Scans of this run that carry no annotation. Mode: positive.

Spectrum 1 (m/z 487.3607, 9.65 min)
487.3610|1000; 381.9711|68; 436.9068|68; 416.8260|66; 285.9521|61; 339.0984|61; 426.8022|61; 485.1111|61; 440.0337|59; 237.8993|57; 177.8885|49; 181.0495|49; 332.7709|49; 444.0272|45; 402.7798|44; 469.7732|44; 287.9748|42; 302.8323|40; 326.8812|40; 361.8857|40; 483.5891|40; 265.2430|38

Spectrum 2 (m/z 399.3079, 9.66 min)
399.3088|1000; 356.8551|92; 347.8633|70; 364.2585|70; 187.8730|68; 379.3191|65; 179.1568|63; 115.9650|61; 329.2063|61; 238.8666|53; 288.1467|53; 309.8719|53; 356.8127|51; 374.6808|49; 311.2991|47; 341.2521|45; 233.9412|43; 288.9345|43; 359.7934|43; 204.8698|37; 344.8556|37; 374.8326|37

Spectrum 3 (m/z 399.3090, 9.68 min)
399.3102|1000; 397.3904|179; 353.8341|175; 286.8597|166; 299.1816|144; 340.8709|140; 214.9132|127; 358.1477|122; 338.7499|114; 83.0215|109; 191.9305|105; 351.8418|105; 275.7736|96; 284.0677|96; 333.8330|96; 367.9474|96; 211.0770|87; 240.8373|87; 375.0279|87; 140.1541|83; 287.8630|83; 143.0135|74

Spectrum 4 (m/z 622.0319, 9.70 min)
622.0261|1000; 619.4400|200; 619.3679|123; 331.9563|91; 149.0009|74; 246.9181|74; 299.0578|74; 298.8503|72; 547.7950|68; 620.4200|68; 343.8687|66; 546.7203|64; 191.9596|62; 224.1729|62; 498.9676|62; 539.9911|62; 394.9577|57; 506.7284|57; 226.8317|55; 454.7059|55; 578.2935|55; 557.9950|51

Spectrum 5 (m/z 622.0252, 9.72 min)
622.0318|1000; 619.4454|338; 620.4499|142; 537.7150|118; 192.9729|115; 265.9451|112; 132.9902|105; 176.0027|101; 615.8636|101; 303.8632|98; 467.7935|91; 231.2851|84; 546.8357|84; 181.1331|81; 502.5261|81; 322.8175|78; 512.7980|78; 512.9841|78; 540.0274|78; 544.1942|78; 244.9147|74; 447.7969|74

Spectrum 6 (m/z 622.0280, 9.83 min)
622.0308|1000; 619.3591|184; 619.4279|181; 287.9577|122; 477.9859|112; 558.0246|109; 589.5132|109; 461.9368|102; 208.9687|86; 307.9465|82; 456.7928|82; 577.5333|82; 292.9221|79; 404.7418|79; 490.7135|79; 162.9070|76; 267.9556|76; 340.2851|76; 441.7119|76; 182.9792|72; 197.0227|72; 247.9083|72

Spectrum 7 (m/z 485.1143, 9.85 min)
485.1159|1000; 299.0991|127; 458.8712|118; 323.9207|109; 452.7637|106; 458.1723|99; 414.8589|96; 204.7814|90; 479.7008|75; 354.2058|71; 367.1315|71; 433.0533|68; 286.2680|65; 330.9760|65; 446.7138|65; 482.4339|65; 156.9243|62; 312.2161|62; 317.8860|62; 347.7919|62; 405.8716|56; 483.2083|56

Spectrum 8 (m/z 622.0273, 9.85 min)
622.0261|1000; 619.3648|150; 540.0194|147; 268.9262|99; 212.9120|89; 518.0181|89; 523.0882|89; 84.0253|80; 365.0181|80; 312.9961|78; 351.9560|75; 149.9461|72; 188.9773|72; 545.0993|72; 330.9721|67; 362.3064|67; 575.0914|67; 80.9436|64; 185.8884|64; 247.9379|62; 352.0211|62; 465.7234|62

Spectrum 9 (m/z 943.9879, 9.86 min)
943.9846|1000; 232.1259|175; 474.9006|162; 127.1122|148; 205.1311|144; 644.6327|131; 705.0756|131; 835.4507|127; 524.8243|122; 698.0933|122; 378.7510|118; 886.5410|118; 820.4686|114; 856.6007|109; 397.7456|105; 822.9476|105; 542.6417|96; 124.0440|92; 415.7205|92; 578.6135|92; 634.5518|92; 589.5927|87

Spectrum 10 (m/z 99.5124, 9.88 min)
97.0094|1000; 98.0063|416; 78.9994|144; 87.0052|124; 88.0001|120; 96.0081|112

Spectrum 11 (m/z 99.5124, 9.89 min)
97.0086|1000; 96.0100|177; 96.9869|93; 98.0053|90; 88.9980|83; 86.9961|60

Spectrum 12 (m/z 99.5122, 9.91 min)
97.0103|1000; 88.0060|755; 98.0099|532; 96.0094|338; 82.9969|209; 90.0019|180; 86.9960|166

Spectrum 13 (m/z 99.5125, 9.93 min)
97.0105|1000; 87.0051|212; 98.0071|203; 88.0269|142; 89.0008|124; 96.0082|111; 74.9369|93; 97.0619|71; 88.0024|62

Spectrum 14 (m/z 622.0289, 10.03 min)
622.0280|1000; 619.3702|109; 141.0262|107; 476.0116|107; 582.9118|107; 513.7136|92; 529.1850|92; 358.0761|86; 329.9673|83; 548.5158|80; 226.9731|77; 367.7705|77; 561.0825|77; 575.5607|77; 184.8919|74; 225.9264|74; 251.9376|74; 269.9350|74; 331.9556|74; 346.9733|74; 573.8401|74; 164.0225|71

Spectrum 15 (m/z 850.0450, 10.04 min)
808.0048|1000; 850.0511|498; 502.3941|152; 413.0206|137; 807.9083|126; 654.5500|112; 204.9952|105; 416.8479|105; 461.1942|105; 359.0149|101; 640.5614|97; 693.9851|94; 182.9659|90; 500.9617|90; 766.0344|90; 768.5435|90; 781.8272|90; 471.9539|87; 586.9594|87; 608.6866|87; 743.5458|87; 789.5697|87

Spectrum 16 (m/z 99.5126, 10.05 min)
97.0107|1000; 88.0082|240; 93.0042|208; 79.0033|204; 89.0004|154; 87.0049|145; 88.0786|127; 96.0070|109; 94.9416|91; 97.1321|59

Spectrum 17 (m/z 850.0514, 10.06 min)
807.9989|1000; 850.0411|506; 807.8640|245; 809.0114|245; 675.9838|229; 805.9278|141; 523.9580|127; 359.9524|105; 246.9248|101; 745.0674|101; 215.0215|98; 228.8623|98; 543.9574|98; 571.6583|95; 87.0456|91; 219.1514|91; 244.9169|91; 245.9371|91; 671.5683|91; 617.8347|88; 846.5905|88; 536.9566|85

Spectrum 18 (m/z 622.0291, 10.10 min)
622.0292|1000; 415.9798|167; 475.9899|115; 619.3737|112; 266.9460|94; 324.7768|86; 458.0014|86; 398.9368|83; 489.7956|78; 556.1143|78; 464.4597|73; 534.2117|73; 506.7706|68; 209.9810|65; 218.9227|65; 228.9056|62; 484.3232|62; 516.8784|62; 527.3588|62; 556.2249|62; 430.7256|60; 486.7964|60

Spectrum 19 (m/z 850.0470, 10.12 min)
808.0072|1000; 850.0480|402; 359.9456|138; 846.6036|121; 809.0074|112; 675.9693|95; 482.0142|92; 836.1195|92; 299.9159|83; 393.2942|83; 523.9655|83; 602.6459|78; 563.9629|75; 751.4855|75; 807.8315|75; 182.9836|72; 308.9746|72; 471.7163|72; 789.5685|72; 265.1784|69; 245.9425|66; 503.1790|66

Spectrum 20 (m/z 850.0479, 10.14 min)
808.0021|1000; 850.0516|378; 173.0804|108; 808.9991|95; 385.2800|93; 805.5434|74; 184.8920|70; 655.9863|63; 743.3592|58; 811.6924|58; 687.0137|56; 808.9101|54; 809.9868|54; 146.9782|52; 423.6858|52; 726.5267|52; 784.0306|52; 582.3177|50; 813.1338|48; 235.9795|46; 243.9472|45; 247.0058|45

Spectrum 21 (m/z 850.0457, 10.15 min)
808.0016|1000; 850.0403|508; 543.9609|180; 808.9879|147; 329.0043|144; 726.1277|135; 693.9920|131; 245.9352|116; 675.9734|113; 793.5409|113; 523.9101|104; 115.9642|89; 231.9015|89; 246.9253|86; 375.7447|86; 481.9546|86; 847.1579|86; 317.9465|83; 320.9250|83; 229.9200|80; 299.9232|76; 465.6680|76

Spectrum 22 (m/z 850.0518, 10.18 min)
808.0070|1000; 850.0521|905; 809.0031|245; 185.1767|183; 675.9505|161; 543.9370|150; 747.5435|143; 162.9075|132; 752.2458|132; 117.0731|117; 544.9444|110; 798.5192|110; 782.0518|99; 807.8936|99; 523.9487|95; 675.0158|95; 677.9955|92; 781.8394|92; 125.0002|84; 359.9429|84; 673.0548|84; 727.5612|81

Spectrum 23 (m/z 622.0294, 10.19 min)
622.0334|1000; 573.3625|104; 619.4124|104; 550.9895|85; 480.8795|83; 391.9792|80; 593.8793|80; 570.5231|77; 470.2415|75; 590.2305|75; 156.9969|72; 518.7753|72; 356.7478|69; 393.9652|69; 190.9707|64; 337.1046|64; 433.9888|64; 559.7427|64; 564.6499|64; 619.3774|64; 309.9493|61; 341.3959|61

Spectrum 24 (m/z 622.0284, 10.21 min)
622.0261|1000; 297.7943|113; 162.9123|96; 619.3991|94; 554.8409|91; 559.0375|91; 395.9682|85; 287.9536|82; 477.9813|79; 543.3310|79; 562.6973|79; 565.6876|76; 620.3964|74; 413.9800|71; 450.7032|71; 619.1041|71; 229.9212|68; 290.9396|68; 505.6718|68; 536.6532|68; 227.9876|65; 270.9248|65

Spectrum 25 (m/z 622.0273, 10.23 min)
622.0250|1000; 620.3742|266; 619.3807|258; 192.0680|210; 537.0935|157; 591.3762|157; 447.8621|153; 457.3009|148; 367.7938|144; 308.8787|140; 537.1710|140; 184.8870|118; 267.9373|118; 272.8480|118; 311.9407|118; 482.8043|114; 267.9062|109; 270.9200|109; 441.8499|109; 529.7920|105; 99.0815|100; 168.0750|100

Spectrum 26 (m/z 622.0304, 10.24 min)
622.0308|1000; 620.3736|151; 619.3633|130; 329.9641|77; 415.9857|77; 154.9475|70; 523.5334|70; 476.0049|67; 491.6526|63; 539.8159|63; 477.9990|60; 538.6682|60; 274.9240|56; 276.9375|53; 539.5781|53; 540.0092|53; 619.4010|53; 207.9566|51; 413.9792|51; 465.7043|51; 188.9151|49; 457.9768|49

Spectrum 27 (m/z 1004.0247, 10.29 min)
943.9812|1000; 944.9639|113; 721.0211|92; 810.4927|92; 87.0438|88; 866.8229|88; 452.8853|85; 127.0200|81; 267.0056|81; 750.5262|81; 808.3631|81; 733.4670|74; 877.0763|74; 392.9177|71; 556.5967|71; 519.2558|67; 799.7755|67; 678.4647|64; 717.9878|64; 303.2261|60; 488.7052|60; 861.6021|60

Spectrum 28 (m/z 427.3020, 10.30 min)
427.2970|1000; 425.2948|203; 258.8886|137; 184.0732|129; 366.8073|125; 381.8497|125; 405.7832|116; 425.2115|116; 405.8250|108; 131.0851|100; 279.1895|95; 351.8952|95; 420.8128|91; 376.8110|83; 184.8896|79; 366.7243|79; 370.1411|75; 402.8271|71; 289.8490|66; 360.9406|66; 391.9775|66; 393.2094|66

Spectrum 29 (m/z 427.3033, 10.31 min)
427.3024|1000; 381.7950|82; 177.0627|69; 125.0021|65; 366.8928|65; 251.9061|59; 250.0836|54; 325.8297|54; 259.9108|50; 305.8085|50; 381.3271|46; 184.8890|43; 252.8711|43; 316.8646|43; 301.1395|41; 233.9330|39; 299.8207|39; 402.8576|37; 272.8830|35; 342.7805|35; 367.1910|33; 360.7736|30

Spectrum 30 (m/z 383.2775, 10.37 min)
383.2796|1000; 213.1006|159; 327.3465|127; 342.8685|106; 336.8651|98; 212.9779|94; 133.0648|90; 330.9235|90; 340.8172|90; 337.2792|78; 346.0282|78; 177.9823|69; 329.0763|53

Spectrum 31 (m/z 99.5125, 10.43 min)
97.0096|1000; 96.0119|317; 98.0075|277; 88.0019|185; 87.9882|137; 86.9911|86; 82.0281|67; 89.9537|62; 87.0037|54

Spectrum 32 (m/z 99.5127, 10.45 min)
97.0108|1000; 96.0095|486; 98.0060|390; 88.0037|248; 91.0267|114; 78.9985|105

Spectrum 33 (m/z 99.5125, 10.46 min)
97.0107|1000; 88.0043|284; 96.0101|152; 82.0659|118; 92.9466|108; 88.0233|95; 98.0070|95; 74.9408|54

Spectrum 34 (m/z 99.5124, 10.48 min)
97.0103|1000; 88.0048|297; 96.0102|272; 89.0038|133; 92.9485|133

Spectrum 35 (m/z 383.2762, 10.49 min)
383.2754|1000; 381.2625|219; 83.0235|209; 171.0410|155; 296.8185|136; 307.9476|121; 358.8066|121; 292.8463|117; 381.7612|117; 381.1103|107; 134.9982|102; 321.8400|102; 358.7715|102; 355.3232|97; 381.1732|97; 200.8748|83; 247.9755|83; 335.6704|83; 334.1458|53

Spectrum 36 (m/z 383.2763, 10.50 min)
383.2809|1000; 331.3288|134; 377.8491|104; 107.9686|82; 134.9594|71; 294.2473|65; 335.3151|65; 184.8880|60; 196.9969|60; 371.3939|60; 300.0770|57; 149.1324|55; 191.0410|55; 299.1685|55; 376.0169|55; 283.7523|46; 342.3307|46; 327.8579|41; 342.3629|38

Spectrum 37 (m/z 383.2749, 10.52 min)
383.2748|1000; 117.9794|187; 178.9620|133; 381.4580|101; 159.0829|79; 338.3433|79; 284.8599|76; 252.9720|68; 381.3154|68; 377.8401|65; 259.1980|61; 281.8978|61; 184.8902|50

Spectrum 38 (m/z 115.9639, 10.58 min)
115.9637|1000; 74.9383|280; 94.9535|96; 98.0595|67

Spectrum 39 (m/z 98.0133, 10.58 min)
90.5072|1000; 80.4993|889; 98.0165|417

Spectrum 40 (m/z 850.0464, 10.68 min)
808.0095|1000; 850.0349|337; 245.9355|88; 388.7270|79; 698.3423|67; 809.0132|63; 490.0712|57; 808.1822|54; 101.0723|50; 203.1321|50; 630.5278|50; 805.5491|50; 145.0896|48; 337.2077|48; 731.1987|48; 806.5284|48; 359.9339|46; 675.7556|46; 708.9833|46; 709.5526|46; 805.4759|44; 178.9868|42

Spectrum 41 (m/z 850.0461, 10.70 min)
808.0024|1000; 850.0493|412; 675.9767|124; 808.9958|104; 832.5437|90; 808.3918|83; 83.0219|76; 807.8439|76; 618.5696|74; 766.4934|74; 807.8893|74; 563.9598|69; 807.7370|69; 810.0013|69; 714.3302|67; 479.5529|65; 802.7247|62; 306.2461|60; 665.9031|60; 809.7158|60; 828.4444|60; 175.9643|58

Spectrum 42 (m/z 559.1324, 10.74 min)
559.1324|1000; 301.0432|33; 342.7846|31; 547.0117|28; 373.1022|28; 247.2732|25; 257.8217|24; 115.0763|23; 167.0652|22; 227.0359|22; 175.1403|21; 286.9895|21; 386.7332|20; 516.5064|20; 118.0913|19; 328.8224|19; 357.0614|19; 367.1295|19; 412.7683|19; 481.8159|19; 522.2811|19; 184.8898|19

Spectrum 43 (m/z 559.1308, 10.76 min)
559.1301|1000; 223.0659|39; 134.9696|37; 373.1022|35; 467.8960|32; 227.0552|31; 490.7379|27; 533.1195|26; 539.5255|25; 547.5746|25; 197.1503|24; 297.0926|24; 551.3836|24; 287.0022|23; 493.7119|23; 87.0435|22; 162.9079|22; 185.1160|22; 425.7305|20; 485.8224|20; 299.0778|19; 406.1629|19

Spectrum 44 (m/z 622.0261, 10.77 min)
622.0309|1000; 619.3650|244; 539.9996|131; 175.1382|128; 413.9766|113; 466.3469|102; 269.9427|93; 490.3994|87; 518.8604|87; 351.9652|81; 425.1631|78; 226.0172|76; 240.9692|76; 250.9434|76; 478.9894|70; 117.0921|67; 284.8134|67; 479.1892|67; 574.3501|67; 291.1564|64; 544.0146|64; 620.4551|64

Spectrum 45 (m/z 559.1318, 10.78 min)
559.1307|1000; 87.0450|62; 476.7859|30; 537.4949|30; 456.7601|29; 466.6912|29; 152.9814|28; 524.2392|28; 284.8142|25; 287.0155|25; 430.7620|25; 443.8248|24; 173.1155|23; 464.0128|23; 555.2048|23; 372.0977|23; 498.2343|23; 525.2158|23; 218.7980|22; 498.6816|22; 530.6680|22; 556.3725|22

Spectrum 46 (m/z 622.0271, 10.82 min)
622.0288|1000; 619.3698|193; 262.1948|175; 574.3818|161; 175.1352|139; 349.2625|136; 415.9725|132; 234.1818|121; 290.9227|121; 436.1216|118; 597.1855|118; 371.7249|114; 232.9227|96; 291.2151|96; 352.9469|93; 558.0163|86; 358.7239|82; 478.0029|82; 619.1716|82; 99.0789|79; 228.1315|79; 267.9988|79

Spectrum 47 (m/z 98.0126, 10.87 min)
98.0131|1000; 88.0222|275

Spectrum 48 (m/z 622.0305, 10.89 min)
622.0261|1000; 527.2816|252; 351.9628|231; 619.3608|196; 413.9801|147; 544.6912|147; 175.1303|108; 163.9026|101; 352.9506|98; 540.0419|98; 555.6175|98; 204.1507|94; 553.3458|94; 158.9635|91; 87.0447|87; 184.8874|87; 598.9649|84; 167.0714|80; 249.9008|80; 440.8048|80; 573.3560|80; 240.9543|77

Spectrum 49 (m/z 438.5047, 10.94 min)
438.5055|1000; 296.1222|112; 242.8445|42; 232.8272|33; 285.0283|33; 184.8913|32; 420.7615|32; 184.0740|29; 254.9354|29; 372.7865|29; 394.7164|29; 412.7825|27; 151.9898|26; 375.2127|26; 167.0346|24; 414.8047|23; 176.9874|21; 377.0746|21; 372.2544|19; 374.8091|19; 172.8690|17; 435.4604|17

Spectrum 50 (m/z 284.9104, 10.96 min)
261.9012|1000; 259.8987|941; 279.9153|729; 251.9097|635; 233.8977|529; 249.9724|482; 281.8978|459; 258.8839|423; 262.8965|376; 235.8972|341; 253.8495|341; 85.0996|329; 280.9048|318; 212.8782|306; 229.8866|306; 230.8877|306; 116.9730|282; 173.9956|282; 221.8694|282; 283.2772|282; 117.9604|270; 234.9003|259

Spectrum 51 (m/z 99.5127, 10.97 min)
97.0095|1000; 88.0071|178; 88.1022|134; 98.0054|92; 89.0014|76; 88.9650|51

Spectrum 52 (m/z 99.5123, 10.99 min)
97.0100|1000; 88.0051|234; 98.0059|163; 88.9996|119; 90.8709|111; 83.9980|107; 87.0029|79; 94.9431|48

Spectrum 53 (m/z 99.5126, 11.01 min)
97.0091|1000; 99.5143|548; 98.0079|291; 87.9972|109

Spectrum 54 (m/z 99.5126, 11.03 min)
97.0106|1000; 88.0046|204; 98.0049|109; 89.0014|99; 81.0458|92

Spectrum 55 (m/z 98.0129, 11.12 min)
88.0048|1000

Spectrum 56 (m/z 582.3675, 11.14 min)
582.3707|1000; 579.8945|103; 87.0442|99; 559.3586|63; 560.3685|32; 287.1829|27; 542.0670|27; 229.1462|25; 375.2451|25; 574.9912|25; 580.3220|25; 258.1649|24; 191.9044|23; 131.0344|23; 83.0197|22; 233.1763|21; 558.5906|21; 118.9130|20; 477.6736|20; 425.2570|19; 277.8781|18; 312.7945|18

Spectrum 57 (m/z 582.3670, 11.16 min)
582.3667|1000; 579.8980|129; 580.4029|90; 87.0398|52; 559.3705|50; 568.1575|35; 203.1384|34; 287.6841|32; 494.6537|32; 184.8946|31; 579.4286|31; 560.0562|30; 229.1445|29; 287.1932|28; 497.7130|28; 258.1566|27; 463.2539|27; 262.8863|26; 426.7826|26; 500.0567|26; 345.2267|25; 367.7802|24

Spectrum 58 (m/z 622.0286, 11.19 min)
622.0318|1000; 619.3621|250; 262.0612|120; 620.3680|120; 264.2734|104; 498.0980|104; 519.7108|104; 215.1478|101; 296.8729|101; 557.6510|98; 300.0778|95; 619.3003|95; 427.9900|92; 336.9586|89; 395.2266|82; 284.8073|79; 182.8965|76; 538.6598|76; 81.0291|73; 310.0157|73; 577.6475|73; 189.9839|70

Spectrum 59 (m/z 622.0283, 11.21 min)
622.0256|1000; 619.3779|216; 182.9713|115; 245.9321|113; 620.4080|72; 328.1386|70; 576.6586|70; 579.0718|70; 590.4442|70; 227.9223|68; 133.0679|66; 117.0895|64; 439.7346|64; 267.9470|62; 420.9616|58; 620.3538|58; 87.0417|56; 169.9540|56; 260.9551|56; 148.1000|53; 431.6562|53; 184.8845|51

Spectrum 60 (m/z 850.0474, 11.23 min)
808.0073|1000; 850.0386|383; 809.0131|179; 675.9839|167; 583.9786|117; 563.9570|105; 204.1500|102; 426.3658|99; 353.9253|93; 483.9456|86; 368.9807|80; 579.7128|77; 231.1545|74; 248.9207|74; 317.9413|74; 359.9349|74; 504.8537|74; 657.9649|74; 257.0137|71; 302.8427|71; 566.6093|71; 154.9930|68

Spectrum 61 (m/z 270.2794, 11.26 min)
244.2799|1000; 198.9389|600; 162.1115|572; 204.8931|372

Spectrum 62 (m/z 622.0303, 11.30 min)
622.0273|1000; 619.3720|344; 539.9991|134; 591.6423|134; 620.3707|131; 274.9326|125; 410.2805|116; 558.0318|113; 499.7057|107; 82.9448|92; 189.9628|89; 329.9494|89; 571.8048|86; 115.0756|83; 289.9134|83; 290.9255|83; 375.0176|80; 81.0328|77; 165.0281|77; 523.9417|77; 288.9979|74; 404.6839|74

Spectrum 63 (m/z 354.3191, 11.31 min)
331.3012|1000; 354.3180|975; 313.3003|306; 332.3070|195; 350.3167|150; 333.3083|130; 131.0881|120; 184.0692|93; 77.0045|90; 263.8809|88; 314.2831|88; 103.0745|85; 228.9932|85; 313.0555|85; 155.1404|78; 147.0850|75; 264.2293|75; 95.0209|70; 103.0514|70; 93.0388|68; 170.1550|68; 198.0961|65

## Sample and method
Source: Mus musculus
Acquired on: maXis
Preparation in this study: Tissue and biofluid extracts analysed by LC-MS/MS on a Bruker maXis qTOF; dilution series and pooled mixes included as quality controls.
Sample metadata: material: urine; treatment: saline, Streptococcus
Data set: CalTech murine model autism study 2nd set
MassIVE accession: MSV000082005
